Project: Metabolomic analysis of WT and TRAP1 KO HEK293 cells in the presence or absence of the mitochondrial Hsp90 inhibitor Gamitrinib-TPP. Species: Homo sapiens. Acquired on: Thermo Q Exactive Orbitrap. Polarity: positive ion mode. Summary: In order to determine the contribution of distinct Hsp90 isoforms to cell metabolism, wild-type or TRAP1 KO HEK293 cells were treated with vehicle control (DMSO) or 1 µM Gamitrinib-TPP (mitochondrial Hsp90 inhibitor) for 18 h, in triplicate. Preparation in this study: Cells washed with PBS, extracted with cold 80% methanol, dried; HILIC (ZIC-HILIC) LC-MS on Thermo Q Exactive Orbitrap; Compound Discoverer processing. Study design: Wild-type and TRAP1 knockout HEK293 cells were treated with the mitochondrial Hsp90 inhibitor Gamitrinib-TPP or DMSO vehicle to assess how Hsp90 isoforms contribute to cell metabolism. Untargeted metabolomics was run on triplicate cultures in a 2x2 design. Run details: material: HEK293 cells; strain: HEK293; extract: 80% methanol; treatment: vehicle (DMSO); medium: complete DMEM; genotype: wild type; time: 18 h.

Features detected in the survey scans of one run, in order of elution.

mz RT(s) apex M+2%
370.982 1260 3.0e4 -
374.904 1260 2.9e4 -
241.227 1260 2.8e4 -
264.011 1260 2.6e4 -
322.910 1260 2.6e4 -
131.162 1260 2.6e4 -
242.950 1260 2.5e4 -
164.136 1260 2.3e4 -
392.895 1260 2.3e4 -
412.896 1260 2.3e4 -
124.938 1260 2.3e4 -
176.122 1260 2.3e4 -
456.858 1260 2.3e4 -
280.935 1260 2.3e4 -
160.097 1260 2.1e4 -
352.921 1260 2.1e4 -
240.995 1260 2.0e4 -
347.966 1260 2.0e4 -
180.904 1260 2.0e4 -
158.096 1260 1.9e4 -
262.888 1260 1.9e4 -
390.348 1260 1.9e4 -
200.997 1260 1.9e4 -
183.102 1260 1.8e4 -
340.884 1260 1.8e4 -
152.071 1260 1.8e4 -
183.138 1260 1.8e4 -
187.000 1260 1.7e4 -
274.994 1260 1.7e4 -
152.128 1261 2.6e4 -
180.096 1263 2.4e5 -
111.117 1263 2.4e5 -
299.079 1263 2.1e5 -
112.051 1263 2.1e5 -
153.090 1263 2.0e5 -
322.078 1263 1.9e5 -
73.065 1263 1.9e5 -
141.102 1263 1.8e5 -
197.165 1263 1.8e5 -
250.191 1263 1.6e5 -
169.085 1263 1.6e5 -
137.132 1263 1.6e5 -
179.142 1263 1.6e5 -
198.135 1263 1.6e5 -
136.051 1263 1.4e5 -
211.131 1263 1.3e5 -
142.123 1263 1.3e5 -
97.101 1263 1.3e5 -
188.093 1263 1.2e5 -
215.158 1263 1.1e5 -
121.064 1263 1.1e5 -
259.190 1263 1.0e5 -
117.102 1263 1.0e5 -
143.093 1263 9.8e4 -
150.064 1263 9.4e4 -
281.051 1263 9.1e4 -
137.107 1263 8.4e4 -
117.091 1263 8.0e4 -
209.140 1263 7.9e4 -
107.060 1265 2.5e5 -
141.113 1265 2.5e5 -
157.108 1265 2.5e5 -
152.106 1265 2.4e5 -
142.134 1265 2.2e5 -
206.140 1265 2.2e5 -
148.087 1265 2.2e5 -
146.092 1265 2.1e5 -
204.124 1265 2.1e5 -
181.145 1265 2.0e5 -
168.113 1265 2.0e5 -
141.091 1265 2.0e5 -
80.049 1265 1.9e5 -
218.139 1265 1.9e5 -
175.098 1265 1.8e5 -
185.140 1265 1.8e5 -
125.107 1265 1.8e5 -
169.072 1265 1.8e5 -
157.097 1265 1.7e5 -
195.135 1265 1.7e5 -
139.087 1265 1.7e5 -
132.066 1265 1.5e5 -
82.065 1265 1.5e5 -
138.086 1265 1.5e5 -
219.135 1265 1.4e5 -
193.145 1265 1.3e5 -
156.150 1265 1.2e5 -
154.058 1265 1.2e5 -
144.065 1265 1.2e5 -
206.104 1265 1.2e5 -
160.108 1265 1.2e5 -
177.077 1265 1.2e5 -
212.150 1265 1.1e5 -
127.048 1265 1.1e5 -
113.060 1265 1.1e5 -
171.095 1265 1.1e5 -
132.084 1265 1.1e5 -
170.129 1265 1.0e5 -
205.029 1265 9.9e4 -
221.103 1265 9.8e4 -
238.130 1265 9.0e4 -
